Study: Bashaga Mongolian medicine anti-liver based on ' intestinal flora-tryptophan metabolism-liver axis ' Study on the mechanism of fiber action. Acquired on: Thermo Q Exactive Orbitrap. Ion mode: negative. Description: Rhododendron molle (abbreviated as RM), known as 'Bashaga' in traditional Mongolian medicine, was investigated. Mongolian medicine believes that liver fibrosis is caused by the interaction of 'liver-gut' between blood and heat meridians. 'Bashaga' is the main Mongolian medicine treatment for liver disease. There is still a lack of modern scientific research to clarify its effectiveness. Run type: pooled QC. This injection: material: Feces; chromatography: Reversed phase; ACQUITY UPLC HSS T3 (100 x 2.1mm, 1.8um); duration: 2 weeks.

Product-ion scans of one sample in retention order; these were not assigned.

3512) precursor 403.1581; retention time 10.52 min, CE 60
90.9874 : 334
99.9244 : 9999
100.9246 : 468
115.9193 : 862
116.9272 : 4118
190.9039 : 384
202.0816 : 390
235.0900 : 412
387.0478 : 422

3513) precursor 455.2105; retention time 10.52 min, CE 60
71.0124 : 1192
84.9372 : 254
99.9244 : 9999
100.9246 : 718
100.9321 : 2002
115.9194 : 6752
116.9272 : 4445
117.9273 : 289

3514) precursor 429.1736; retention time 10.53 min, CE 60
99.9244 : 9999
100.9244 : 483
100.9321 : 1230
115.9194 : 4033
116.9272 : 5039

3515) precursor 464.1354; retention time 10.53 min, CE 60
53.0360 : 363
61.9869 : 372
99.9243 : 9999
100.9322 : 568
108.0315 : 390
115.9193 : 1781
116.9273 : 9486
146.9455 : 369
238.7548 : 365

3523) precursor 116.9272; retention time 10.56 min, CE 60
99.9244 : 9999
100.9245 : 1452
116.9271 : 1090

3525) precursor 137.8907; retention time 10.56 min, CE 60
93.0330 : 395
99.9243 : 9999
100.9243 : 3469
101.9226 : 1608
137.8908 : 1407

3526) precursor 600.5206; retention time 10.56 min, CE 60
57.0329 : 6274
275.3109 : 6640
512.4223 : 8827
573.4017 : 9999

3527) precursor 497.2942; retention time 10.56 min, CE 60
69.9577 : 690
78.9575 : 3130
79.9558 : 4760
95.9507 : 1559
96.9587 : 9999
121.0236 : 782
266.8846 : 801
355.8704 : 764
441.0070 : 957
453.7028 : 900

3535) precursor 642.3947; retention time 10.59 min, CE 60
57.0864 : 1194
99.9242 : 9999
107.9486 : 1119
318.7341 : 1493
429.3525 : 1232

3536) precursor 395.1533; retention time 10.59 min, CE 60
75.1092 : 1219
99.9243 : 9999
100.9322 : 1339
115.9195 : 9062
330.0943 : 1345

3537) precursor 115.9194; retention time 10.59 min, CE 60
99.9244 : 9999
100.9245 : 553
115.9193 : 1024

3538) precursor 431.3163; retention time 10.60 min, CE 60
61.9753 : 1008
99.9243 : 1171
107.0488 : 9999
122.0364 : 1106
135.0439 : 7919
156.0405 : 1214
242.8440 : 1064
